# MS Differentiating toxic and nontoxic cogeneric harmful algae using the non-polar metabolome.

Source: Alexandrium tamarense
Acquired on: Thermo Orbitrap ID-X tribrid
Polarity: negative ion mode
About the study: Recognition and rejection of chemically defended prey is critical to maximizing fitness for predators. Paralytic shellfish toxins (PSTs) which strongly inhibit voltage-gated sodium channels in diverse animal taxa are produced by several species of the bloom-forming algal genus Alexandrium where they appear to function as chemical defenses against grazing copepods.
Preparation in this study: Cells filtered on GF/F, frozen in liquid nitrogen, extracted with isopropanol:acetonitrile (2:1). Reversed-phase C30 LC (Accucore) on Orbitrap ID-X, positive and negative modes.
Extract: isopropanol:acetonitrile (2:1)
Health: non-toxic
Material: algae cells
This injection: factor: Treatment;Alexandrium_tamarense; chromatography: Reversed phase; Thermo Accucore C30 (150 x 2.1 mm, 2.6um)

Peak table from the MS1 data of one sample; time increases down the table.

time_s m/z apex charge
251 760.483 4.0e5 1
251 505.011 8.6e4 -
251 856.511 9.2e4 1
251 350.988 8.2e4 -
252 226.995 1.1e5 -
252 273.017 8.3e4 -
252 870.610 2.9e5 1
252 308.998 1.5e5 -
252 852.584 1.2e5 -
252 583.414 1.1e5 -
252 423.007 1.1e5 -
252 870.592 9.1e4 1
252 501.036 8.9e4 -
253 838.569 4.6e5 1
253 800.545 2.9e5 1
253 963.586 1.8e5 1
253 764.568 1.7e5 1
253 792.561 1.6e5 1
253 849.585 1.6e5 1
253 838.551 1.4e5 1
253 906.556 1.1e5 -
253 924.552 1.0e5 -
253 600.499 9.5e4 -
253 1000.635 9.5e4 1
253 961.611 9.5e4 1
253 194.989 8.9e4 -
254 830.615 1.5e5 1
254 946.549 1.4e5 1
254 714.544 1.0e5 -
254 299.099 4.5e5 1
254 690.531 3.5e5 1
254 688.477 3.0e5 1
254 574.483 1.8e5 -
254 734.467 1.4e5 1
254 537.018 9.5e4 -
254 673.449 8.9e4 -
254 1065.582 8.8e4 -
254 1231.716 8.6e4 1
254 771.527 8.5e4 1
254 881.477 8.3e4 -
255 813.490 1.7e5 1
255 700.484 1.6e5 -
255 727.516 1.6e5 1
255 820.487 1.4e5 -
255 786.529 1.3e5 -
255 908.611 1.2e5 1
255 610.460 1.2e5 -
255 528.415 1.1e5 -
255 575.487 1.1e5 -
255 405.071 9.6e4 -
255 657.473 9.4e4 -
255 549.527 8.3e4 -
255 697.460 4.8e5 1
255 832.616 3.8e5 1
255 495.454 2.9e5 1
255 527.412 1.9e5 -
255 674.468 1.3e5 -
255 724.479 1.1e5 -
256 675.465 5.2e5 1
256 949.497 1.7e5 1
256 968.511 1.4e5 -
256 323.013 1.2e5 -
256 1057.576 1.2e5 1
256 497.025 9.0e4 -
256 1029.596 3.1e5 1
256 999.534 2.5e5 1
256 969.524 1.9e5 1
256 1027.566 1.8e5 -
256 248.961 1.5e5 -
256 814.532 1.5e5 -
256 774.529 1.3e5 -
256 702.493 1.1e5 -
256 212.911 1.1e5 -
256 810.537 9.2e4 -
256 451.039 9.0e4 -
256 588.499 8.4e4 -
257 911.520 4.3e5 1
257 759.526 4.3e5 1
257 630.477 3.5e5 1
257 1287.733 3.1e5 1
257 383.353 2.7e5 1
257 933.517 2.6e5 1
257 789.511 2.5e5 1
257 1550.087 2.4e5 1
257 1423.974 9.9e4 1
257 720.542 8.6e4 -
257 684.461 8.3e4 -
257 1041.545 4.6e5 1
257 649.552 3.8e5 1
257 819.484 3.0e5 -
257 589.450 2.9e5 1
257 922.551 2.5e5 1
257 1397.974 2.2e5 1
257 806.541 1.5e5 1
257 1121.334 1.4e5 1
257 1065.635 1.3e5 1
257 563.540 9.3e4 -
257 855.501 8.4e4 -
258 844.535 1.9e5 1
258 656.493 1.5e5 1
259 529.427 1.6e5 -
259 1333.001 1.5e5 1
259 806.543 1.2e5 1
259 1480.075 9.6e4 1
259 1423.053 2.2e5 1
259 968.541 8.4e4 1
260 1342.026 1.7e5 1
260 782.496 1.3e5 -
260 875.529 1.2e5 -
260 170.833 9.6e4 -
260 636.476 9.1e4 -
260 197.808 8.8e4 -
260 345.104 2.4e5 -
260 828.540 1.9e5 1
260 664.516 1.5e5 -
261 806.483 2.3e5 1
261 830.555 1.6e5 1
261 341.145 1.0e5 -
261 600.499 9.3e4 -
261 874.471 8.8e4 -
261 1383.016 4.3e5 1
261 872.626 2.5e5 1
261 785.542 2.4e5 1
261 823.558 1.7e5 1
261 1419.996 8.6e4 1
262 933.539 4.3e5 1
262 749.473 3.7e5 1
262 521.470 1.9e5 1
262 159.975 1.6e5 -
262 483.454 1.3e5 -
262 1497.010 1.1e5 -
262 236.106 8.3e4 -
262 294.179 8.3e4 -
262 1035.643 8.2e4 1
262 675.568 5.1e5 1
262 869.500 3.6e5 1
262 835.538 3.2e5 1
262 1498.006 2.9e5 1
262 971.554 2.3e5 1
262 774.495 1.9e5 1
262 1524.005 1.3e5 1
262 986.558 1.3e5 1
262 660.521 1.3e5 1
262 868.503 9.0e4 -
263 248.961 1.8e5 -
263 743.532 1.5e5 -
263 852.584 1.2e5 1
264 764.511 2.4e5 1
264 981.487 1.6e5 -
264 1025.550 1.1e5 1
264 1067.633 8.4e4 1
264 1409.032 1.4e5 1
264 740.547 1.3e5 1
264 721.503 1.1e5 1
264 691.563 8.4e4 -
265 1347.958 3.0e5 1
265 1354.999 2.3e5 1
265 719.452 2.1e5 1
265 1373.958 1.5e5 1
265 731.522 1.4e5 -
265 987.524 1.4e5 -
265 549.018 1.1e5 -
265 784.496 1.0e5 -
265 663.531 9.0e4 -
265 1009.555 9.0e4 -
265 439.416 8.6e4 -
265 899.533 8.5e4 -
265 746.488 2.5e5 -
265 689.511 1.4e5 -
265 1197.911 1.4e5 -
265 659.505 1.2e5 -
265 614.497 1.1e5 -
265 367.264 1.1e5 -
265 734.499 1.1e5 -
265 766.505 1.0e5 -
265 1346.961 8.2e4 -
266 1185.994 3.5e5 1
266 607.458 2.1e5 1
266 772.522 1.9e5 -
266 642.490 1.3e5 1
266 636.277 1.1e5 -
266 701.552 9.2e4 -
266 770.480 9.1e4 -
266 755.532 3.0e5 1
266 1204.952 9.7e4 1
267 915.546 2.9e5 1
267 1437.065 1.6e5 1
267 640.515 1.5e5 -
267 1044.564 1.5e5 1
267 1029.571 1.3e5 -
267 910.590 9.3e4 1
267 977.497 8.6e4 -
267 619.020 8.4e4 -
267 1011.571 8.3e4 -
267 689.547 2.6e5 1
267 563.015 8.8e4 -
268 1286.032 3.6e5 1
268 1486.042 2.1e5 1
268 901.549 8.6e4 1
269 837.529 3.1e5 1
269 1576.095 3.0e5 1
269 1039.596 2.9e5 1
269 231.932 2.0e5 -
269 686.467 1.1e5 -
269 957.523 9.9e4 -
269 1337.026 4.1e5 1
269 871.465 3.4e5 1
269 688.425 3.0e5 1
269 923.554 2.7e5 1
269 1080.634 2.2e5 1
269 173.435 2.0e5 -
269 1213.985 2.0e5 1
269 821.533 1.8e5 1
269 1570.058 1.8e5 -
269 1125.680 1.6e5 1
269 801.527 1.5e5 -
269 1522.061 1.4e5 -
269 728.514 1.3e5 -
269 706.435 1.0e5 -
270 485.274 3.9e5 -
270 909.509 2.0e5 1
270 1043.561 1.9e5 -
270 1371.029 1.7e5 1
270 765.483 1.4e5 1
270 698.477 1.2e5 1
270 439.252 1.1e5 -
270 1527.073 1.1e5 1
270 1386.010 1.9e5 1
270 831.543 1.0e5 -
271 1067.633 3.7e5 1
271 771.451 3.4e5 1
271 1393.996 2.1e5 1
271 505.352 2.0e5 -
271 799.530 1.8e5 -
271 703.563 1.6e5 1
271 1001.550 1.6e5 1
271 841.577 1.5e5 -
271 523.360 1.5e5 -
271 621.429 1.2e5 -
271 737.498 9.5e4 -
271 711.393 9.4e4 -
271 156.981 9.2e4 -
271 451.002 8.8e4 -
271 614.496 8.7e4 -
271 739.516 5.3e5 1
271 933.539 2.7e5 1
271 1601.162 1.8e5 1
271 991.581 1.1e5 1
271 856.571 1.0e5 -
272 631.458 5.4e5 1
272 1269.950 5.1e5 1
272 1243.934 2.1e5 1
272 862.597 1.9e5 -
272 749.569 1.9e5 1
272 997.519 1.7e5 1
272 156.066 1.4e5 -
272 955.544 1.3e5 1
272 833.523 1.2e5 1
272 1254.968 1.1e5 1
272 383.353 9.1e4 -
272 473.005 8.5e4 -
272 293.176 4.8e5 1
272 844.595 3.6e5 -
272 1485.102 2.2e5 1
272 813.479 1.5e5 -
272 521.470 1.3e5 -
272 677.471 1.1e5 -
272 639.484 1.0e5 -
272 717.578 9.7e4 -
272 1385.071 8.7e4 1
273 971.554 2.5e5 1
273 704.547 1.3e5 1
273 1271.927 1.1e5 1
273 598.505 9.3e4 -
273 1701.260 8.7e4 1
273 1071.822 8.3e4 1
273 840.582 2.1e5 1
273 584.489 1.2e5 -
273 1008.601 9.9e4 1
273 1030.599 9.5e4 -
273 863.601 9.4e4 -
274 1099.273 4.5e5 1
274 1297.943 3.3e5 1
274 1005.524 2.8e5 1
274 674.468 2.6e5 -
274 1323.942 1.7e5 1
274 1296.946 1.2e5 -
274 815.514 1.2e5 -
274 911.482 8.2e4 -
274 693.036 8.2e4 -
275 788.545 1.9e5 1
275 1123.731 1.5e5 1
275 576.499 2.0e5 1
275 698.490 8.7e4 -
276 566.478 3.8e5 1
276 800.589 3.6e5 1
276 769.468 1.8e5 1
276 683.489 1.5e5 1
276 968.511 9.1e4 -
276 965.492 8.5e4 -
276 611.033 8.4e4 -
276 690.492 1.9e5 1
276 981.524 1.6e5 1
276 909.517 1.5e5 1
276 790.532 1.2e5 -
276 1502.086 1.0e5 1
276 218.989 8.4e4 -
277 887.520 4.0e5 1
277 612.476 3.3e5 1
277 798.610 1.6e5 1
277 1003.619 1.5e5 1
277 707.558 1.1e5 -
277 231.932 9.3e4 -
277 736.483 2.1e5 1
277 830.564 1.7e5 1
277 949.534 1.7e5 1
277 1115.608 1.5e5 1
277 467.448 9.3e4 -
277 1839.189 9.2e4 1
278 727.496 5.2e5 1
278 1132.627 4.2e5 1
278 824.626 1.6e5 1
278 967.508 1.5e5 -
278 783.521 1.3e5 1
278 726.500 1.2e5 -
278 592.494 9.7e4 -
278 433.048 9.1e4 -
278 339.008 8.3e4 -
278 842.555 2.9e5 1
278 749.492 1.0e5 -
278 351.008 8.6e4 -
279 844.571 2.5e5 1
279 759.521 1.8e5 1
279 827.528 1.1e5 1
279 897.498 9.8e4 -
279 901.567 8.5e4 -
280 803.528 4.5e5 1
280 703.496 3.5e5 1
280 728.524 2.1e5 1
280 969.524 1.8e5 1
280 873.498 1.7e5 1
280 802.531 1.0e5 -
280 356.998 9.3e4 -
280 702.508 1.4e5 -
280 1029.596 1.0e5 1
280 780.509 9.7e4 -
281 666.531 3.2e5 1
281 676.513 1.6e5 -
281 1074.621 3.5e5 -
281 1094.650 1.5e5 1
281 703.512 1.1e5 -
282 703.527 2.6e5 1
282 738.417 1.2e5 1
282 628.510 9.4e4 -
282 731.521 8.2e4 -
282 689.584 3.2e5 1
282 1656.163 3.2e5 1
282 784.496 2.1e5 -
282 640.625 1.5e5 -
282 798.511 1.5e5 1
282 748.446 1.4e5 1
282 720.451 1.3e5 -
282 1817.551 1.2e5 1
282 702.441 9.9e4 -
282 1678.144 9.5e4 1
283 1242.016 4.2e5 1
283 1245.017 1.6e5 -
283 1170.003 1.1e5 1
283 748.514 1.1e5 1
283 896.699 9.8e4 1
283 1110.965 9.3e4 -
283 760.504 5.2e5 1
283 951.513 5.1e5 1
283 733.574 2.8e5 1
283 1075.625 2.1e5 1
283 788.495 1.5e5 1
283 780.521 1.1e5 1
283 800.545 1.1e5 1
283 1337.097 9.4e4 1
283 529.031 8.3e4 -
284 745.537 2.0e5 1
284 1097.879 2.0e5 1
284 673.521 1.7e5 -
284 173.435 1.7e5 -
284 1365.058 1.5e5 1
284 630.507 1.5e5 -
284 1213.028 1.5e5 -
284 692.547 1.4e5 1
284 628.512 1.3e5 -
284 785.499 1.1e5 -
284 605.525 9.9e4 -
284 1612.137 9.8e4 1
284 1142.609 9.5e4 1
284 987.550 8.2e4 1
285 600.453 4.4e5 1
285 669.436 2.4e5 1
285 656.506 1.3e5 -
285 677.516 1.2e5 -
285 519.027 1.1e5 -
285 1022.629 1.2e5 1
